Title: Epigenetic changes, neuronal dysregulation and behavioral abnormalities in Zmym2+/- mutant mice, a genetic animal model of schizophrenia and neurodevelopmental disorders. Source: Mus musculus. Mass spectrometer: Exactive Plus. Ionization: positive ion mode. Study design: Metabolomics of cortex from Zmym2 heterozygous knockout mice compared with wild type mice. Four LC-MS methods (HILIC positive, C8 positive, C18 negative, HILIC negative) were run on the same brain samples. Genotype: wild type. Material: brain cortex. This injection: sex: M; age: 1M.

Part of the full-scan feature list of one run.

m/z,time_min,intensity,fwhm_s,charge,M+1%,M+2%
500.395,5.29,1.1e5,7,-,-,-
526.411,5.29,1.1e5,1,-,-,-
668.347,5.30,5.3e5,1,1,27,-
548.371,5.30,2.8e5,2,-,-,-
270.279,5.30,2.7e5,2,-,-,-
422.256,5.30,2.7e5,1,-,-,-
465.279,5.30,2.5e5,1,-,-,-
601.336,5.30,2.5e5,3,-,-,-
542.442,5.30,2.2e5,1,-,-,-
343.295,5.30,2.2e5,3,-,-,-
444.368,5.30,1.8e5,1,-,-,-
265.253,5.30,1.4e5,3,-,-,-
556.457,5.30,1.2e5,1,-,-,-
374.307,5.30,6.9e5,6,-,-,-
392.288,5.30,2.8e5,158,-,-,-
598.468,5.30,1.8e5,1,-,-,-
314.296,5.31,6.0e5,2,-,-,-
222.230,5.31,7.8e5,4,-,-,-
713.511,5.31,7.8e5,3,1,47,-
759.530,5.32,7.2e5,4,-,-,-
690.533,5.32,3.9e5,4,-,-,-
989.564,5.32,6.5e5,3,-,-,-
526.315,5.32,6.5e5,2,-,-,-
685.577,5.32,6.5e5,4,-,-,-
515.397,5.32,6.4e5,2,-,-,-
528.426,5.33,3.4e5,3,-,-,-
289.274,5.34,3.1e5,5,-,-,-
371.239,5.34,4.4e5,6,-,-,-
364.333,5.35,4.9e5,4,-,-,-
332.314,5.35,2.9e5,2,-,-,-
430.354,5.35,2.4e5,3,-,-,-
695.359,5.35,3.1e5,6,-,-,-
381.336,5.35,2.6e5,3,-,-,-
760.534,5.35,2.2e5,2,-,-,-
483.225,5.36,2.7e5,5,-,-,-
356.353,5.36,2.3e5,3,-,-,-
458.385,5.36,2.2e5,3,-,-,-
338.342,5.36,4.2e5,3,-,-,-
388.324,5.36,2.8e5,2,-,-,-
506.232,5.36,1.7e5,3,-,-,-
378.335,5.36,1.6e5,3,-,-,-
432.227,5.37,2.7e5,3,-,-,-
847.482,5.37,1.6e5,2,-,-,-
256.264,5.37,1.4e5,34,-,-,-
340.394,5.38,4.5e5,3,-,-,-
372.348,5.38,2.4e5,3,-,-,-
435.309,5.38,1.8e5,3,-,-,-
454.389,5.38,1.5e5,3,-,-,-
727.601,5.38,1.4e5,2,-,-,-
355.321,5.38,4.2e5,8,1,33,-
341.306,5.38,3.7e5,7,-,-,-
355.284,5.38,3.2e5,3,-,-,-
363.288,5.38,3.1e5,3,-,-,-
465.280,5.38,2.6e5,4,-,-,-
484.400,5.38,2.4e5,12,-,-,-
542.442,5.38,1.6e5,3,-,-,-
467.374,5.38,1.5e5,2,-,-,-
489.242,5.38,1.5e5,3,-,-,-
598.469,5.38,1.5e5,7,-,-,-
323.294,5.38,1.4e5,3,-,-,-
437.362,5.38,1.3e5,3,-,-,-
836.547,5.38,1.1e5,2,-,-,-
258.279,5.38,9.3e4,2,-,-,-
523.222,5.39,3.0e5,4,-,-,-
989.565,5.39,1.6e5,3,-,-,-
650.439,5.39,1.0e5,3,-,-,-
524.372,5.39,2.9e5,3,-,-,-
672.526,5.39,1.2e5,2,-,-,-
290.296,5.39,8.8e4,5,-,-,-
414.358,5.39,2.2e5,5,-,-,-
433.295,5.39,1.5e5,8,-,-,-
476.359,5.39,1.4e5,4,-,-,-
499.419,5.39,1.2e5,6,-,-,-
395.316,5.39,9.5e4,5,-,-,-
383.316,5.40,3.0e5,4,-,-,-
278.233,5.40,2.2e5,36,-,-,-
628.500,5.40,1.9e5,4,-,-,-
405.298,5.40,1.7e5,4,-,-,-
379.262,5.40,1.0e5,6,-,-,-
251.047,5.40,9.5e4,11,-,-,-
358.368,5.40,4.3e5,25,-,-,-
496.421,5.40,2.8e5,3,-,-,-
540.447,5.40,2.4e5,4,-,-,-
400.343,5.40,1.5e5,4,-,-,-
634.539,5.40,8.0e4,2,-,-,-
584.474,5.41,1.8e5,5,-,-,-
429.377,5.41,1.1e5,3,-,-,-
526.411,5.41,9.8e4,3,-,-,-
638.500,5.41,7.8e4,8,-,-,-
624.484,5.41,7.5e4,7,-,-,-
397.331,5.42,7.7e5,4,1,35,-
419.315,5.42,5.5e5,4,-,-,-
379.321,5.42,3.6e5,4,1,27,-
360.290,5.42,2.8e5,3,1,31,-
320.316,5.42,1.7e5,2,-,-,-
365.306,5.42,1.4e5,5,-,-,-
269.248,5.42,1.2e5,33,-,-,-
365.346,5.42,1.1e5,2,-,-,-
481.314,5.42,1.0e5,3,-,-,-
353.341,5.42,8.6e4,4,-,-,-
